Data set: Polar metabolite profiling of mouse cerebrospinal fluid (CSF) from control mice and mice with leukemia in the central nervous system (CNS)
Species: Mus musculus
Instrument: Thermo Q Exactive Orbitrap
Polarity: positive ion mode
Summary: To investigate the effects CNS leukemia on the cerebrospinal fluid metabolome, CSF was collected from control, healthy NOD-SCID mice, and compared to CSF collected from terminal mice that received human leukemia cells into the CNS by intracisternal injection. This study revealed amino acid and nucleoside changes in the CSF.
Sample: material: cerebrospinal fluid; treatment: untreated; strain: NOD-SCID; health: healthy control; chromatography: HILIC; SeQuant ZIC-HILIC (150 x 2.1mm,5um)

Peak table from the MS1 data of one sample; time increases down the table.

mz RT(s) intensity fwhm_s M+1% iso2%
649.232 141 1.1e6 10 - -
477.189 141 1.0e6 14 - -
218.113 141 9.8e5 16 - -
274.164 141 8.2e5 54 - -
210.076 141 7.4e5 19 - -
230.113 141 5.9e5 13 - -
147.091 141 5.7e5 16 - -
221.101 143 2.6e6 19 - -
219.094 143 1.8e6 24 - -
225.048 143 1.2e6 19 - -
221.199 143 1.1e6 16 - -
221.096 143 8.6e5 13 - -
255.144 143 5.7e5 19 - -
234.097 143 5.0e5 13 - -
172.087 143 4.9e5 10 - -
321.116 143 4.4e5 13 - -
226.098 144 2.8e6 16 - -
212.149 144 1.9e6 18 - -
211.069 144 1.3e6 19 - -
240.065 144 1.2e6 16 - -
441.213 144 9.3e5 14 - -
228.096 144 7.9e5 18 - -
242.093 144 7.9e5 16 - -
231.025 144 7.1e5 13 - -
272.160 144 6.5e5 78 - -
510.048 144 6.1e5 16 - -
243.072 144 5.9e5 8 - -
342.211 144 5.6e5 13 - -
212.102 144 5.1e5 10 - -
224.102 144 5.0e5 34 - -
106.065 146 2.6e6 13 - -
249.086 146 1.2e6 16 - -
216.123 146 1.1e6 48 - -
264.066 146 1.1e6 32 - -
142.078 146 1.0e6 19 - -
115.054 146 1.0e6 11 - -
221.023 146 9.2e5 18 - -
342.109 146 8.5e5 18 - -
181.097 146 5.6e5 77 - -
141.070 146 5.2e5 14 - -
